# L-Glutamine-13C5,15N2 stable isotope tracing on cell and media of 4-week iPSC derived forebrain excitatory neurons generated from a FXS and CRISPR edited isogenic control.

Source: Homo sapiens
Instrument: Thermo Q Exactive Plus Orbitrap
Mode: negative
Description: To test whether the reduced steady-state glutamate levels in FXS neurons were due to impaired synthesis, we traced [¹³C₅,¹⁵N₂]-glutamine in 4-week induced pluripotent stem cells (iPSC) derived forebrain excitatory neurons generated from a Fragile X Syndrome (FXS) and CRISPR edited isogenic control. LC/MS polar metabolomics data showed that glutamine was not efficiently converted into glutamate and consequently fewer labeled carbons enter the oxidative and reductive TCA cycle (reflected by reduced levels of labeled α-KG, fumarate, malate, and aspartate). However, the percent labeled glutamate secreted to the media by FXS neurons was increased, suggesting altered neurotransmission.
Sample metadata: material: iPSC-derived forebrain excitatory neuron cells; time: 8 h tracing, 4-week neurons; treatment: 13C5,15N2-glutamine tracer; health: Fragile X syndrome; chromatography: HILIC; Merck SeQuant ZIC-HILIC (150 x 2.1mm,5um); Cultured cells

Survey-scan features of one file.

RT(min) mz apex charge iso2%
2.71 81.044 2.2e6 - -
2.71 108.019 1.7e6 - -
2.71 94.003 1.4e6 - -
2.71 149.046 1.4e6 - -
2.71 98.023 1.4e6 - -
2.71 125.034 1.3e6 - -
2.71 177.077 1.3e6 - -
2.71 76.987 1.1e6 - -
2.71 76.003 1.1e6 - -
2.83 115.039 1.1e6 - -
2.91 83.024 1.1e7 - -
2.93 106.040 4.0e7 - -
2.93 109.039 9.6e6 - -
2.93 92.024 3.8e6 1 -
2.93 148.051 3.7e6 - -
2.93 124.050 2.4e6 - -
2.93 121.040 1.7e6 - -
3.05 148.051 3.4e6 - -
3.07 101.059 1.5e6 - -
3.10 353.049 2.0e7 1 -
3.10 867.213 1.1e6 - -
3.12 106.040 4.9e7 - -
3.12 83.024 1.3e7 - -
3.14 109.039 1.2e7 - -
3.14 145.051 1.1e7 1 -
3.14 134.035 5.2e6 - -
3.14 148.051 4.7e6 - -
3.14 118.040 4.3e6 - -
3.14 136.051 4.1e6 - -
3.14 163.062 3.2e6 - -
3.14 82.040 3.0e6 - -
3.14 93.008 2.3e6 - -
3.14 108.019 2.0e6 - -
3.14 94.003 1.6e6 - -
3.14 125.034 1.6e6 - -
3.14 123.019 1.3e6 - -
3.14 158.046 1.3e6 - -
3.14 117.019 1.2e6 - -
3.14 76.003 1.2e6 - -
3.14 164.046 1.2e6 - -
3.14 161.082 1.1e6 - -
3.26 126.935 1.1e6 - -
3.29 106.040 5.0e7 - -
3.29 121.040 4.2e6 - -
3.29 225.089 1.2e6 1 18
3.43 166.053 9.9e5 - -
3.52 106.040 1.1e8 1 2
3.52 107.035 4.5e7 1 -
3.52 83.024 2.6e7 1 -
3.52 145.051 2.3e7 1 3
3.52 109.039 2.3e7 1 -
3.52 132.056 2.1e7 1 2
3.52 131.035 1.7e7 1 18
3.52 91.029 1.5e7 1 -
3.52 134.035 1.1e7 1 -
3.52 118.040 1.1e7 1 -
3.52 130.040 1.1e7 1 10
3.52 120.056 1.1e7 1 4
3.52 148.051 1.0e7 1 -
3.52 157.051 9.9e6 1 -
3.52 171.067 9.5e6 1 4
3.52 92.024 9.1e6 - -
3.52 105.045 8.7e6 1 67
3.52 122.035 8.7e6 1 4
3.52 82.028 7.9e6 - -
3.52 133.051 7.5e6 1 29
3.52 136.051 7.4e6 1 -
3.52 159.067 7.2e6 1 -
3.52 90.008 7.2e6 - -
3.52 121.051 7.1e6 1 -
3.52 150.066 6.8e6 1 -
3.52 107.024 6.8e6 1 -
3.52 123.055 6.6e6 1 4
3.52 163.062 6.5e6 1 5
3.52 186.078 6.3e6 1 10
3.52 147.067 6.1e6 1 8
3.52 124.050 6.1e6 1 4
3.52 93.008 6.1e6 - -
3.52 175.062 5.5e6 1 -
3.52 99.019 5.0e6 - -
3.52 172.062 4.9e6 1 -
3.52 162.066 4.7e6 1 15
3.52 82.040 4.4e6 - -
3.52 144.056 4.4e6 1 39
3.52 198.078 4.4e6 1 -
3.52 110.035 4.3e6 - -
3.52 189.077 4.1e6 1 -
3.52 95.024 4.1e6 - -
3.52 81.044 4.0e6 1 -
3.52 146.035 4.0e6 - -
3.52 108.019 4.0e6 - -
3.52 187.062 3.9e6 1 -
3.52 173.046 3.8e6 - -
3.52 149.046 3.8e6 - -
3.52 116.024 3.7e6 - -
3.52 160.051 3.6e6 - -
3.52 173.082 3.4e6 1 -
3.52 146.071 3.4e6 1 11
3.52 177.077 3.4e6 1 -
3.52 161.046 3.3e6 - -
3.52 202.073 3.2e6 - -
3.52 119.024 3.2e6 - -
3.52 158.046 3.2e6 - -
3.52 114.018 3.2e6 - -
3.52 138.066 3.1e6 - -
3.52 137.035 3.1e6 - -
3.52 117.020 3.0e6 - -
3.52 213.089 3.0e6 - -
3.52 108.055 2.9e6 - -
3.52 94.003 2.9e6 - -
3.52 210.078 2.8e6 1 -
3.52 184.062 2.8e6 - -
3.52 125.034 2.8e6 - -
3.52 86.023 2.7e6 - -
3.52 111.055 2.7e6 - -
3.52 216.089 2.7e6 - -
3.52 96.055 2.6e6 - -
3.52 111.019 2.6e6 - -
3.52 164.046 2.6e6 - -
3.52 120.019 2.5e6 - -
3.52 150.030 2.5e6 - -
3.52 98.023 2.5e6 - -
3.52 183.066 2.4e6 - -
3.52 200.094 2.4e6 - -
3.52 190.073 2.3e6 - -
3.52 161.082 2.3e6 - -
3.52 152.046 2.2e6 - -
3.52 201.078 2.2e6 - -
3.52 214.073 2.2e6 - -
3.52 123.019 2.2e6 - -
3.52 185.082 2.2e6 - -
3.52 225.089 2.2e6 - -
3.52 155.035 2.2e6 - -
3.52 135.030 2.1e6 - -
3.52 76.003 2.1e6 - -
3.52 89.013 2.1e6 - -
3.52 97.039 2.1e6 - -
3.52 212.094 2.1e6 - -
3.52 228.089 2.0e6 1 -
3.52 134.071 2.0e6 - -
3.52 156.056 2.0e6 - -
3.52 196.062 2.0e6 - -
3.52 188.057 2.0e6 - -
3.52 138.030 2.0e6 - -
3.52 159.030 1.9e6 - -
3.52 191.057 1.9e6 - -
3.52 174.078 1.9e6 - -
3.52 135.066 1.9e6 - -
3.52 147.030 1.9e6 - -
3.52 165.077 1.8e6 - -
3.52 74.023 1.8e6 - -
3.52 118.003 1.7e6 - -
3.52 174.066 1.7e6 - -
3.52 143.035 1.7e6 - -
3.52 160.062 1.7e6 - -
3.52 100.998 1.7e6 - -
3.52 96.008 1.6e6 - -
3.52 169.051 1.6e6 - -
3.52 139.050 1.6e6 - -
3.52 166.061 1.6e6 - -
3.52 204.088 1.6e6 - -
3.52 158.035 1.6e6 - -
3.52 119.060 1.6e6 - -
3.52 200.057 1.6e6 - -
3.52 164.082 1.6e6 - -
3.52 158.071 1.6e6 - -
3.52 205.073 1.5e6 - -
3.52 191.093 1.5e6 - -
3.52 176.046 1.5e6 - -
3.52 162.078 1.5e6 - -
3.52 182.046 1.4e6 - -
3.52 98.035 1.4e6 - -
3.52 140.045 1.4e6 - -
3.52 115.014 1.4e6 - -
3.52 203.093 1.4e6 - -
3.52 75.007 1.4e6 - -
3.52 142.040 1.4e6 - -
3.52 211.073 1.4e6 - -
3.52 199.073 1.4e6 - -
3.52 178.061 1.3e6 - -
3.52 199.062 1.3e6 - -
3.52 243.100 1.3e6 - -
3.52 151.050 1.3e6 - -
3.52 151.061 1.3e6 - -
3.52 135.019 1.3e6 - -
3.52 127.050 1.3e6 - -
3.52 177.041 1.3e6 - -
3.52 162.030 1.3e6 - -
3.52 100.039 1.3e6 - -
3.52 113.034 1.3e6 - -
3.52 241.084 1.2e6 - -
3.52 185.046 1.2e6 - -
3.52 237.089 1.2e6 - -
3.52 193.072 1.2e6 - -
3.52 104.024 1.2e6 - -
3.52 255.100 1.2e6 - -
3.52 203.057 1.2e6 - -
3.52 239.105 1.2e6 1 -
3.52 179.057 1.1e6 - -
3.52 115.029 1.1e6 - -
3.52 226.073 1.1e6 - -
3.52 176.082 1.1e6 - -
3.52 230.104 1.1e6 - -
3.52 121.027 1.1e6 - -
3.52 137.046 1.1e6 - -
3.52 188.093 1.1e6 - -
3.52 232.084 1.1e6 - -
3.52 170.046 1.0e6 - -
3.52 110.023 1.0e6 - -
3.52 224.094 1.0e6 - -
3.52 97.003 1.0e6 - -
3.52 149.035 1.0e6 - -
3.52 212.057 1.0e6 - -
3.52 172.051 1.0e6 - -
3.55 73.016 1.2e6 - -
3.62 114.055 1.0e6 - -
3.62 87.044 1.0e6 - -
3.72 225.089 1.2e6 - -
3.72 228.089 1.1e6 - -
3.74 154.014 1.3e6 - -
3.76 82.028 4.5e6 1 -
3.76 122.035 3.6e6 - -
3.76 94.003 1.5e6 - -
3.76 74.023 1.1e6 - -
3.84 106.040 4.0e7 - -
3.84 107.035 1.7e7 - -
3.86 166.050 2.0e6 - -
3.88 265.050 1.4e6 1 -
3.91 110.035 2.0e6 - -
3.91 138.066 1.6e6 - -
3.91 76.987 1.0e6 - -
3.93 106.040 4.3e7 - -
3.95 118.040 2.4e6 - -
3.95 122.035 2.2e6 - -
4.15 134.035 2.8e6 - -
4.17 109.039 7.1e6 - -
4.17 118.040 2.6e6 - -
4.17 148.051 2.6e6 - -
4.17 82.028 2.5e6 - -
4.17 124.050 1.6e6 - -
4.17 81.044 1.5e6 - -
4.19 87.007 1.3e6 - -
4.34 249.055 8.0e6 1 4
4.34 219.044 1.2e6 - -
4.41 259.120 1.6e6 1 -
4.43 218.103 1.8e7 1 1
4.48 106.040 8.4e6 - -
4.53 91.029 2.1e6 - -
4.53 148.051 1.0e6 1 -
4.53 236.093 1.9e6 - -
4.55 326.125 5.9e6 1 -
4.58 107.035 9.9e5 - -
4.60 91.029 1.5e6 - -
4.65 228.127 4.1e6 - -
4.69 91.029 1.3e6 - -
4.72 307.112 3.2e7 - -
4.74 229.134 5.4e6 - -
4.74 703.212 2.0e6 1 13
4.74 309.108 1.5e6 1 -
4.77 308.116 5.4e6 1 5
4.77 644.250 1.2e6 1 11
4.84 164.071 4.4e7 1 -
4.84 680.155 4.5e6 1 9
4.84 147.044 1.5e6 - -
4.84 655.178 1.1e6 1 6
4.86 91.029 1.4e6 - -
4.91 267.066 5.3e6 1 4
4.95 106.040 1.5e7 - -
4.95 292.140 1.2e7 1 -
4.95 107.035 6.3e6 - -
4.95 202.108 5.4e6 1 -
4.95 83.024 4.1e6 - -
4.95 132.056 3.1e6 - -
4.95 92.024 1.6e6 - -
4.95 82.028 1.4e6 - -
4.95 101.023 1.2e6 - -
4.95 105.045 1.2e6 - -
4.98 621.193 9.8e6 1 6
5.00 328.045 2.5e8 1 1
5.00 89.023 9.9e6 - -
5.00 659.103 1.1e6 - -
5.02 148.051 1.6e6 - -
5.02 134.035 1.5e6 - -
5.02 122.035 1.2e6 - -
5.02 186.078 1.1e6 - -
5.05 89.023 2.2e7 - -
5.05 657.099 2.0e7 1 -
5.05 109.039 4.0e6 1 -
5.05 134.046 2.3e6 - -
5.05 328.066 1.6e6 - -
5.05 328.061 1.2e6 - -
5.10 390.158 1.0e6 1 -
5.14 89.023 3.5e7 1 1
5.14 107.035 6.9e6 - -
5.14 131.035 2.0e6 1 22
5.14 130.040 1.6e6 - -
5.14 120.056 1.6e6 - -
5.14 157.051 1.4e6 - -
5.14 171.067 1.4e6 - -
5.14 105.045 1.3e6 - -
5.14 121.051 1.3e6 - -
5.14 159.067 1.1e6 - -
5.19 92.024 1.1e6 - -
5.21 251.071 2.3e6 1 5
5.26 89.023 3.2e7 - -
5.31 130.086 9.2e7 1 -
5.31 131.090 5.9e6 1 -
5.31 83.024 2.2e6 - -
5.31 163.062 1.0e6 - -
5.31 310.097 1.2e6 1 5
5.36 530.239 1.1e6 1 -
5.38 548.196 2.9e6 1 8
5.43 107.035 5.6e6 - -
5.43 83.024 3.8e6 - -
5.43 79.954 1.8e6 - -
5.43 82.028 1.4e6 - -
5.52 79.955 5.3e6 - -
5.52 236.976 1.7e6 - -
5.54 94.979 5.7e6 - -
5.54 237.067 2.5e6 - -
5.54 92.024 1.9e6 - -
5.54 237.129 1.0e6 - -
5.55 237.107 3.1e6 - -
5.57 106.040 3.4e7 - -
5.57 107.035 7.9e6 - -
5.57 237.081 6.5e6 - -
5.57 131.090 5.6e6 - -
5.57 132.056 5.5e6 - -
5.57 145.051 4.5e6 - -
5.57 120.056 2.9e6 - -
5.57 118.040 2.9e6 - -
5.57 157.051 2.7e6 - -
5.57 236.972 2.3e6 - -
5.57 136.050 2.3e6 - -
5.57 131.035 2.3e6 - -
5.57 237.072 2.3e6 - -
5.57 130.040 2.3e6 - -
5.57 121.051 2.3e6 - -
5.57 237.118 2.0e6 - -
5.57 713.290 1.8e6 1 -
5.57 105.044 1.6e6 - -
5.57 186.078 1.3e6 - -
5.57 237.212 1.2e6 - -
5.57 240.098 1.0e6 - -
5.57 235.076 5.6e6 - -
5.57 251.071 1.2e6 - -
5.57 253.087 1.2e6 - -
5.59 83.024 9.0e6 - -
5.59 109.039 8.0e6 - -
5.59 238.090 6.4e6 - -
5.59 91.029 5.2e6 - -
5.59 122.035 2.9e6 - -
5.59 134.035 2.9e6 - -
5.59 124.050 2.2e6 - -
5.59 133.051 2.2e6 - -
5.59 107.024 2.1e6 - -
5.59 82.040 1.9e6 - -
5.59 95.024 1.9e6 - -
5.59 116.070 1.3e6 - -
5.59 110.035 1.3e6 - -
5.59 121.040 1.3e6 - -
5.59 237.091 1.2e9 1 4
5.59 475.190 1.3e8 1 7
5.61 134.048 2.0e7 - -
5.61 299.092 1.0e6 - -
5.64 94.979 6.2e6 - -
5.64 237.065 2.5e6 - -
5.64 130.090 1.7e6 - -
5.64 237.111 1.5e6 - -
5.64 128.034 1.2e6 - -
5.64 131.083 1.1e6 - -
5.69 235.076 2.5e6 - -
5.73 116.070 6.5e6 1 -
5.75 516.224 1.3e7 1 3
5.75 148.043 8.0e6 - -
5.75 131.090 3.6e6 - -
5.75 188.092 2.8e6 1 -
5.75 79.955 1.6e6 - -
5.78 278.125 5.1e6 1 -
5.80 203.082 7.7e6 1 -
5.80 265.050 2.4e6 1 4
5.82 106.040 9.7e6 - -
5.82 150.043 1.5e6 - -
5.82 132.032 1.0e6 - -
5.85 94.979 6.8e6 - -
5.85 176.001 3.0e6 1 5
5.87 105.045 1.8e6 - -
5.87 497.173 1.6e6 - -
5.87 98.023 1.5e6 - -
5.87 352.064 1.3e6 1 -
5.90 106.040 2.2e7 - -
5.90 109.039 6.3e6 - -
5.90 123.055 1.5e6 - -
5.90 108.019 1.1e6 - -
5.94 411.057 1.0e6 1 13
6.04 99.007 1.2e6 - -
6.06 107.035 1.1e7 - -
6.06 161.008 1.4e6 - -
6.16 107.035 1.2e7 1 -
6.16 145.051 5.9e6 1 5
